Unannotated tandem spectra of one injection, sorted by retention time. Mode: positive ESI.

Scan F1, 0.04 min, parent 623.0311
above 50% of base peak at m/z 623.0305, 540.0050.
15-50% at m/z 558.0175, 477.9889, 475.9929, 455.9867, 415.9721, 393.9694.
below 15% at m/z 541.0043, 478.9888, 457.9816, 413.9753, 373.9658, 353.9561, 351.9607, 331.9542, 329.9564, 311.9449, 290.9267, 289.9437, 269.9350, 125.9896.

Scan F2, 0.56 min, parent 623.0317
above 50% of base peak at m/z 623.0326, 540.0054.
15-50% at m/z 558.0170, 477.9893, 475.9922, 455.9879, 415.9726, 413.9764, 393.9711.
below 15% at m/z 559.0188, 541.0095, 478.9890, 457.9801, 395.9686, 353.9563, 351.9603, 333.9475, 331.9538, 329.9571, 289.9424, 287.9475, 269.9369.

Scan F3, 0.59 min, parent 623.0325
above 50% of base peak at m/z 623.0320, 540.0061.
15-50% at m/z 558.0170, 477.9892, 475.9922, 455.9875, 413.9774, 393.9705.
below 15% at m/z 559.0208, 541.0076, 457.9847, 415.9731, 395.9669, 373.9628, 353.9550, 351.9597, 333.9466, 331.9528, 291.9389, 290.9263, 289.9420, 287.9501.

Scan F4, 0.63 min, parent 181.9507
above 50% of base peak at m/z 131.9733, 113.9641.
15-50% at m/z 176.9773, 159.9706, 153.1378, 148.9791, 136.9500, 132.9619, 97.9668.
below 15% at m/z 180.1179, 157.9764, 154.9636, 149.9824, 130.9776, 129.9777, 125.9585, 124.9543, 116.9644, 115.9641, 112.9607, 111.0850, 107.9463.

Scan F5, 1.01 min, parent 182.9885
above 50% of base peak at m/z 131.9741.
15-50% at m/z 159.9696, 148.9706, 113.9656, 97.9697.
below 15% at m/z 167.0968, 164.1066, 155.9684, 154.9639, 153.1430, 141.9590, 136.9508, 135.0920, 134.9641, 132.9758, 130.9690, 129.9534, 124.9500, 116.9743, 99.9484, 97.9473, 96.9789.

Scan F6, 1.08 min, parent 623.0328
above 50% of base peak at m/z 623.0304, 540.0059.
15-50% at m/z 558.0182, 477.9889, 475.9931, 455.9858, 413.9765, 393.9703.
below 15% at m/z 541.0091, 478.9875, 457.9835, 415.9714, 353.9549, 352.9460, 351.9582, 333.9502, 331.9526, 329.9568, 291.9381, 289.9412, 287.9501, 269.9359.

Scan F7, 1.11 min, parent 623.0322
above 50% of base peak at m/z 623.0326, 540.0060.
15-50% at m/z 558.0184, 477.9889, 475.9903, 455.9850, 413.9758, 393.9695.
below 15% at m/z 541.0099, 478.9882, 457.9837, 415.9735, 373.9631, 353.9540, 351.9608, 331.9547, 329.9568, 290.9259, 289.9431, 287.9470, 269.9378, 125.9916.

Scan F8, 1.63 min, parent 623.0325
above 50% of base peak at m/z 623.0319, 540.0057.
15-50% at m/z 558.0171, 477.9890, 475.9950, 455.9873, 415.9713, 393.9705.
below 15% at m/z 541.0088, 478.9881, 457.9846, 413.9763, 395.9652, 373.9655, 353.9509, 351.9599, 349.9663, 333.9464, 331.9532, 289.9450, 287.9457, 125.9916.

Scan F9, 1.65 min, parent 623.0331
above 50% of base peak at m/z 623.0319, 540.0059.
15-50% at m/z 558.0192, 477.9893, 475.9948, 455.9875, 393.9709.
below 15% at m/z 559.0202, 541.0083, 478.9877, 457.9841, 415.9724, 413.9776, 353.9559, 351.9530, 333.9492, 331.9531, 291.9417, 290.9274, 289.9450, 287.9480, 269.9383.

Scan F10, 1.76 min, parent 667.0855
above 50% of base peak at m/z 622.0273.
below 15% at m/z 624.0408, 623.0342, 621.8438, 621.7392, 558.0167, 541.0106, 540.0069, 477.9917, 475.9982, 457.9905, 455.9897, 415.9772, 413.9659, 351.9683, 351.9459, 185.0173.

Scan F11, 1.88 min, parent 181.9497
above 50% of base peak at m/z 131.9736.
15-50% at m/z 159.9627, 148.9689, 136.9555, 113.9630, 97.9677.
below 15% at m/z 167.0811, 155.9745, 153.1290, 150.9566, 149.9801, 147.9678, 141.9565, 133.9589, 132.9666, 130.9711, 127.0473, 124.9495, 112.9395, 111.0888, 105.0303, 99.9509.

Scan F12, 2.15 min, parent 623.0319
above 50% of base peak at m/z 623.0308, 540.0062.
15-50% at m/z 558.0178, 477.9894, 475.9943, 455.9871, 413.9764, 393.9693, 331.9537.
below 15% at m/z 541.0103, 478.9843, 457.9863, 415.9721, 373.9637, 353.9598, 351.9587, 329.9596, 291.9373, 289.9410, 287.9466, 274.9325, 269.9360.

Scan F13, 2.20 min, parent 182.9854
above 50% of base peak at m/z 131.9748, 97.9695.
15-50% at m/z 159.9681, 149.9837, 148.9767, 113.9642, 113.9447.
below 15% at m/z 160.9680, 153.1379, 152.9687, 148.9603, 147.9639, 141.8978, 140.9599, 136.9447, 133.9411, 132.9619, 130.9697, 124.9517, 116.9732, 113.9254, 111.9688.

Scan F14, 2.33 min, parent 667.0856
above 50% of base peak at m/z 622.0264.
15-50% at m/z 623.0351.
below 15% at m/z 624.0403, 623.9879, 602.0385, 558.0191, 557.9890, 541.0135, 540.0101, 478.9893, 477.9943, 475.9957, 475.9456, 416.9736, 415.9759, 413.9864, 393.9805, 351.0191, 331.9427, 311.9333, 290.9236, 289.9422.

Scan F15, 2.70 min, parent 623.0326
above 50% of base peak at m/z 623.0325, 540.0065.
15-50% at m/z 558.0190, 477.9905, 475.9913, 455.9856, 393.9713.
below 15% at m/z 559.0243, 541.0074, 478.9864, 457.9824, 415.9731, 413.9753, 353.9551, 351.9595, 333.9485, 331.9529, 329.9571, 291.9378, 290.9279, 289.9435, 287.9507.

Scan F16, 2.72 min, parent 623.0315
above 50% of base peak at m/z 623.0322, 540.0055.
15-50% at m/z 558.0171, 477.9880, 475.9919, 455.9859, 415.9722, 413.9771, 393.9709.
below 15% at m/z 559.0184, 541.0099, 478.9845, 457.9830, 395.9689, 373.9629, 353.9553, 351.9595, 333.9493, 331.9518, 290.9261, 289.9436, 269.9388.

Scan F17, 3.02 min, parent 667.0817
above 50% of base peak at m/z 622.0297.
15-50% at m/z 623.0308.
below 15% at m/z 624.0433, 622.9628, 622.9097, 621.9119, 602.0109, 558.0264, 540.9984, 540.0046, 477.9906, 477.9433, 475.9851, 457.9809, 455.9806, 415.9724, 413.9733, 393.0132, 365.1060, 351.9529, 319.0785, 287.9577.

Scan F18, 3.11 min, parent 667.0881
above 50% of base peak at m/z 622.0300.
15-50% at m/z 623.0339.
below 15% at m/z 624.0366, 621.8419, 621.7309, 621.6927, 603.0273, 558.9826, 558.0029, 540.9971, 540.0103, 511.1449, 477.9857, 455.9998, 455.9761, 415.9740, 415.9500, 413.9611, 393.9850, 393.9547, 270.9759.

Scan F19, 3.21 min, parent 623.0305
above 50% of base peak at m/z 623.0332, 540.0065.
15-50% at m/z 558.0189, 477.9878, 475.9930, 455.9887, 393.9699.
below 15% at m/z 541.0079, 478.9851, 457.9841, 415.9726, 413.9767, 395.9672, 353.9558, 351.9593, 333.9487, 331.9545, 290.9271, 289.9434, 287.9462, 269.9364, 125.9917.

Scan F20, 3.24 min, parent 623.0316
above 50% of base peak at m/z 623.0315, 540.0052.
15-50% at m/z 558.0165, 477.9890, 475.9937, 455.9885, 413.9752, 393.9708.
below 15% at m/z 541.0133, 478.9879, 457.9820, 415.9672, 395.9687, 373.9661, 353.9543, 351.9586, 331.9546, 311.9474, 289.9446, 287.9472, 269.9377, 125.9902.

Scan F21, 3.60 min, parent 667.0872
above 50% of base peak at m/z 622.0238.
below 15% at m/z 624.0408, 623.0295, 622.9091, 621.8889, 621.8038, 621.7344, 601.9821, 591.3129, 558.0214, 557.9501, 540.0046, 477.9937, 475.9967, 455.9810, 415.9755, 413.9839, 393.9502, 353.9608, 352.9218, 291.9357, 269.9309.

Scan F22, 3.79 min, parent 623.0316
above 50% of base peak at m/z 623.0321, 540.0071.
15-50% at m/z 558.0173, 477.9889, 475.9952, 455.9880, 413.9774, 393.9691.
below 15% at m/z 541.0097, 478.9812, 457.9816, 415.9729, 373.9621, 353.9557, 351.9594, 331.9534, 311.9492, 291.9420, 290.9270, 289.9429, 287.9473, 269.9364.

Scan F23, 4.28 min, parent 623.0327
above 50% of base peak at m/z 623.0319, 540.0048.
15-50% at m/z 558.0170, 477.9877, 475.9935, 455.9865, 415.9727, 413.9750, 393.9703.
below 15% at m/z 559.0194, 541.0098, 457.9815, 395.9659, 373.9600, 353.9531, 351.9564, 331.9531, 291.9412, 290.9255, 289.9429, 287.9484, 125.9912.

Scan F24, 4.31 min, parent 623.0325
above 50% of base peak at m/z 623.0328, 540.0063.
15-50% at m/z 558.0158, 477.9893, 475.9941, 455.9880, 413.9763, 393.9704.
below 15% at m/z 541.0089, 478.9834, 457.9842, 415.9727, 395.9663, 373.9625, 351.9603, 333.9469, 331.9538, 329.9546, 291.9364, 290.9254, 289.9446, 287.9460.

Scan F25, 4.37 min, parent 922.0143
above 50% of base peak at m/z 922.0104.
below 15% at m/z 790.9912, 789.9875, 677.9789, 675.5355, 622.0319, 545.8239, 349.0202, 185.1588, 177.0590.

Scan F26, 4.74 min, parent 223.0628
above 50% of base peak at m/z 216.9869, 209.0148, 207.0257, 193.0012, 169.0296, 163.0531, 133.0904, 132.9610, 131.9682.
15-50% at m/z 208.9904, 208.0272, 190.9853, 167.0966, 161.9947, 140.9492, 135.0893, 134.9098, 120.9363.

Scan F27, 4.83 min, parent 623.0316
above 50% of base peak at m/z 623.0333, 540.0051.
15-50% at m/z 558.0165, 477.9917, 475.9945, 455.9852, 413.9748, 393.9716.
below 15% at m/z 541.0101, 478.9857, 457.9832, 415.9727, 411.9791, 395.9677, 353.9571, 351.9600, 333.9503, 331.9514, 289.9413, 287.9464, 269.9367, 125.9911.

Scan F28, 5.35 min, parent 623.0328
above 50% of base peak at m/z 623.0329, 540.0057.
15-50% at m/z 558.0198, 477.9889, 475.9962, 455.9851, 413.9769, 393.9701.
below 15% at m/z 541.0125, 478.9882, 457.9835, 415.9696, 391.9756, 353.9526, 351.9601, 333.9511, 331.9528, 290.9253, 289.9439, 287.9449, 269.9367, 125.9900.

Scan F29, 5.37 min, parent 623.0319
above 50% of base peak at m/z 623.0330, 540.0051.
15-50% at m/z 558.0145, 477.9876, 475.9908, 455.9860, 415.9748, 413.9779, 393.9689.
below 15% at m/z 541.0078, 478.9888, 457.9810, 395.9681, 391.9764, 353.9572, 351.9538, 331.9526, 291.9379, 290.9284, 289.9431, 287.9434, 245.9362.

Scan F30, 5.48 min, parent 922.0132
above 50% of base peak at m/z 922.0178.
below 15% at m/z 790.9719, 790.0007, 789.8710, 735.8503, 677.9719, 587.5343, 480.9503, 402.1989, 175.0314, 133.0827.

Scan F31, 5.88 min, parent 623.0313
above 50% of base peak at m/z 623.0294, 540.0063.
15-50% at m/z 558.0191, 477.9893, 475.9917, 455.9901, 393.9702.
below 15% at m/z 541.0099, 478.9842, 457.9839, 415.9744, 413.9767, 395.9648, 373.9634, 353.9518, 351.9600, 331.9544, 329.9564, 290.9299, 289.9436, 287.9498, 125.9904.

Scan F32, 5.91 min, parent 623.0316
above 50% of base peak at m/z 623.0318, 540.0079.
15-50% at m/z 558.0168, 477.9878, 475.9906, 455.9904, 393.9680.
below 15% at m/z 541.0032, 478.9894, 457.9789, 415.9706, 413.9775, 373.9628, 351.9613, 331.9555, 329.9614, 292.9264, 290.9244, 289.9412, 287.9455, 269.9431, 245.9379.

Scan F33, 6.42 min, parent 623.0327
above 50% of base peak at m/z 623.0305, 540.0069.
15-50% at m/z 558.0195, 477.9900, 475.9942, 455.9876, 413.9771, 393.9698.
below 15% at m/z 541.0087, 539.8953, 478.9935, 478.9633, 457.9834, 415.9680, 395.9659, 351.9620, 333.9466, 331.9537, 329.9609, 289.9456, 287.9482, 245.9339.

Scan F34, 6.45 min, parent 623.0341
above 50% of base peak at m/z 623.0349, 540.0070.
15-50% at m/z 558.0171, 477.9888, 475.9955, 455.9883, 413.9783, 393.9689, 331.9566.
below 15% at m/z 541.0079, 478.9907, 457.9807, 415.9700, 395.9632, 373.9624, 351.9599, 329.9546, 289.9390, 269.9340, 245.9370, 204.9750, 125.9898.

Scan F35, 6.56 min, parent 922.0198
above 50% of base peak at m/z 922.0081.
15-50% at m/z 301.1398.
below 15% at m/z 789.9740, 644.0214, 643.9752, 430.8143, 302.1465.

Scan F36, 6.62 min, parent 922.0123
above 50% of base peak at m/z 922.0209, 301.1369.
below 15% at m/z 677.9827, 606.6517, 526.7241, 400.0278, 302.1515, 159.0705, 140.0699.

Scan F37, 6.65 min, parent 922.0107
above 50% of base peak at m/z 922.0118.
15-50% at m/z 301.1408.
below 15% at m/z 859.7454, 849.3652, 739.4449, 644.0301, 643.9425, 302.1432, 301.0927.

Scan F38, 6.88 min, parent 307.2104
above 50% of base peak at m/z 171.0135.
15-50% at m/z 155.0199.
below 15% at m/z 274.8908, 239.0954, 223.1183, 223.0872, 189.0305, 189.0119, 174.9915, 173.0098, 172.0121, 171.9128, 159.9726, 156.9964, 156.0196, 156.0055, 153.0000, 137.0060, 121.0169, 120.9997, 113.0862, 104.9660.

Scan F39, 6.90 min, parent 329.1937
above 50% of base peak at m/z 171.0127.
15-50% at m/z 226.8963, 155.0194.
below 15% at m/z 327.3856, 305.0188, 282.8784, 276.8723, 254.8942, 239.1138, 225.8962, 223.1147, 216.8670, 208.8757, 186.2160, 177.0045, 172.8635, 172.0140, 171.8787, 170.9728, 141.0027, 137.0072, 121.0129.

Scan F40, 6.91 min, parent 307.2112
above 50% of base peak at m/z 171.0131.
15-50% at m/z 172.0190, 155.0206.
below 15% at m/z 304.1206, 245.9955, 239.1165, 239.0895, 218.8595, 173.9969, 173.0132, 172.9977, 170.9655, 159.9707, 156.9990, 153.0010, 141.0674, 138.0733, 137.0020, 121.0143, 114.0606, 113.0624, 102.9594.

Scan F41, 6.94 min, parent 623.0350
above 50% of base peak at m/z 623.0292, 540.0063.
15-50% at m/z 558.0190, 477.9865, 475.9980, 455.9872, 413.9755, 393.9679.
below 15% at m/z 559.0316, 541.0081, 478.9713, 457.9848, 415.9706, 373.9580, 353.9547, 351.9579, 331.9588, 291.9385, 289.9449, 287.9490, 269.9359, 125.9911.

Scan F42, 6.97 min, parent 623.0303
above 50% of base peak at m/z 623.0332, 540.0070.
15-50% at m/z 558.0139, 477.9893, 475.9937, 455.9909, 415.9732, 393.9685.
below 15% at m/z 541.0080, 478.9768, 457.9867, 413.9732, 373.9613, 353.9534, 351.9628, 333.9435, 331.9535, 291.9415, 289.9447, 287.9474, 245.9346, 125.9901.

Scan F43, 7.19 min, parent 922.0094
above 50% of base peak at m/z 922.0128.
15-50% at m/z 301.1388.
below 15% at m/z 790.0510, 678.9755, 677.9752, 566.9509, 565.9691.

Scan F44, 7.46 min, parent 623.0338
above 50% of base peak at m/z 623.0337, 540.0056.
15-50% at m/z 558.0212, 477.9883, 475.9938, 455.9836, 413.9766, 393.9687, 331.9505.
below 15% at m/z 541.0063, 478.9841, 457.9791, 415.9729, 353.9530, 351.9612, 329.9559, 311.9522, 291.9417, 289.9453, 287.9455, 245.9365, 204.9716.

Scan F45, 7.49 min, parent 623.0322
above 50% of base peak at m/z 623.0311, 540.0052.
15-50% at m/z 558.0178, 477.9883, 475.9904, 455.9846, 415.9715, 393.9661.
below 15% at m/z 559.0241, 541.0052, 478.9849, 477.9279, 457.9791, 413.9752, 395.9659, 353.9617, 351.9614, 331.9549, 289.9422, 287.9485, 247.9334, 125.9934.

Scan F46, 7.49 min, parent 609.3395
above 50% of base peak at m/z 609.3381.
below 15% at m/z 607.3319, 551.2780, 551.1918, 488.1036, 437.1639, 394.8333, 393.2955, 283.2620, 278.8991, 273.0921, 200.9510, 177.1167, 161.0985, 132.9610.

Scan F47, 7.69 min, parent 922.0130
above 50% of base peak at m/z 922.0152.
below 15% at m/z 789.9915, 651.9949, 584.8281, 513.9121, 415.3277, 407.8956, 250.1842, 241.0738, 226.9496, 200.9484, 107.9678.

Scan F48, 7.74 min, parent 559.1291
above 50% of base peak at m/z 559.1365.
below 15% at m/z 499.4185, 375.1853, 284.9995, 235.1387, 226.0448, 214.9788, 199.0560, 177.1648.

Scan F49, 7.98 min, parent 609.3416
above 50% of base peak at m/z 609.3378.
below 15% at m/z 607.3232, 584.2516, 421.3297, 393.2885, 369.2078, 345.0517, 283.2611, 283.1449, 255.1928, 248.9638, 211.0744, 200.9542, 158.9616, 121.9941.

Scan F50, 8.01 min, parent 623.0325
above 50% of base peak at m/z 623.0319, 540.0075.
15-50% at m/z 558.0176, 477.9916, 475.9938, 455.9876, 393.9723.
below 15% at m/z 541.0076, 457.9742, 415.9685, 413.9785, 391.9732, 351.9581, 349.9647, 331.9478, 309.9534, 291.9388, 290.9233, 289.9398, 287.9509, 269.9345, 212.9147.

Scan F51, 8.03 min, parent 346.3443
above 50% of base peak at m/z 346.3471.
below 15% at m/z 288.2796, 278.0439, 206.1983.

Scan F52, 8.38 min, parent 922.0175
above 50% of base peak at m/z 922.0145.
15-50% at m/z 226.9512.
below 15% at m/z 790.0225, 693.3524, 507.3601, 384.8563, 378.8956, 356.8587, 236.8866, 218.9048, 216.9146, 200.9502, 191.0441, 158.9555, 157.1085, 147.0013, 135.0003, 133.9898.

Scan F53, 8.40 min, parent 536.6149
above 50% of base peak at m/z 536.6087.
below 15% at m/z 329.0769, 287.0530, 282.2921, 273.1321, 248.0933, 240.9078, 221.1552, 216.9259, 206.8944, 200.9504.

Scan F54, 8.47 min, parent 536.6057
above 50% of base peak at m/z 536.6082.
below 15% at m/z 534.5853, 534.4608, 533.3563, 411.2580, 401.2925, 357.1495, 284.3296, 283.2825, 282.2770, 240.9168, 216.9237, 213.1795, 206.8863, 185.1200, 176.0274, 174.1046.

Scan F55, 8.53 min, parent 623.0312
above 50% of base peak at m/z 623.0320, 540.0039.
15-50% at m/z 558.0099, 477.9892, 475.9955, 455.9826, 393.9697.
below 15% at m/z 541.0164, 478.9694, 457.9781, 415.9744, 413.9757, 411.9809, 373.9737, 353.9445, 351.9543, 333.9622, 331.9538, 291.9331, 289.9483, 289.9186, 125.9917.

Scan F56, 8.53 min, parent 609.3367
above 50% of base peak at m/z 609.3387.
15-50% at m/z 200.9532.
below 15% at m/z 607.3105, 496.7637, 394.3028, 393.2978, 336.9095, 311.3070, 311.1367, 292.1635, 284.2551, 283.2628, 255.2214, 226.9339, 216.9212, 214.1396, 206.8963, 175.0325, 158.9667, 136.0036.

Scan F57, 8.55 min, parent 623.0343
above 50% of base peak at m/z 623.0336, 540.0079.
15-50% at m/z 558.0195, 541.0012, 477.9884, 475.9904, 455.9836, 415.9708, 393.9665.
below 15% at m/z 559.0202, 539.9288, 457.9837, 416.9575, 413.9785, 393.2905, 351.9590, 333.9440, 331.9538, 291.9348, 289.9446, 269.9361, 267.9386.

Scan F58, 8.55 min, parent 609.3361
above 50% of base peak at m/z 609.3433.
15-50% at m/z 200.9543.
below 15% at m/z 607.3356, 394.2826, 393.2957, 373.1910, 336.9310, 310.2064, 284.2644, 283.2640, 283.2311, 218.9331, 208.8945, 188.9377, 177.0316, 161.1318, 158.9664.

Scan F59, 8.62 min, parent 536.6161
above 50% of base peak at m/z 536.6132.
below 15% at m/z 534.6011, 367.7295, 307.0664, 299.0662, 298.8631, 282.2941, 258.8886, 229.0687, 216.9217, 206.8913, 200.9545, 199.0652.

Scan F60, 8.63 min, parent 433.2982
above 50% of base peak at m/z 247.0145, 232.9960, 229.0000, 213.0067, 197.0111.
15-50% at m/z 433.3022, 393.2911, 283.0861, 267.0936, 248.9909, 248.0110, 233.9993, 231.0136, 217.0008, 214.9857, 214.0082, 212.9778, 198.9879, 198.0083, 158.9647.
below 15% at m/z 281.1025, 179.0016.

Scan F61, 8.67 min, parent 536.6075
above 50% of base peak at m/z 536.6135.
below 15% at m/z 534.3383, 441.0375, 330.1485, 308.8638, 284.3297, 283.2740, 282.2940, 277.0789, 244.8477, 230.9697, 216.9264, 208.8919, 206.8975, 176.1218, 158.9621.

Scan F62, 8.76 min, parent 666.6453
above 50% of base peak at m/z 311.2905.
15-50% at m/z 312.3015, 283.2617.
below 15% at m/z 666.6459, 622.0218, 442.4271, 356.3504, 344.8654, 326.9059, 311.2388, 311.1807, 283.2250, 264.8431, 260.9436, 226.9535, 218.9220, 216.9159, 208.8886, 206.8928, 200.9497, 198.8612, 158.9602.

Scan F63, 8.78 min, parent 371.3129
above 50% of base peak at m/z 369.4303, 324.3220.
15-50% at m/z 368.4330, 324.2775, 298.1727, 283.2702, 271.1873, 204.0882, 185.1156, 176.0586, 175.0302, 162.0998, 129.0512.

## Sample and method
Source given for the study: animalia
Acquired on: maXis
Preparation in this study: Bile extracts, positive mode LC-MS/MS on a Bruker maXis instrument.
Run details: material: feces; method: positive mode LC-MS/MS, maXis
Data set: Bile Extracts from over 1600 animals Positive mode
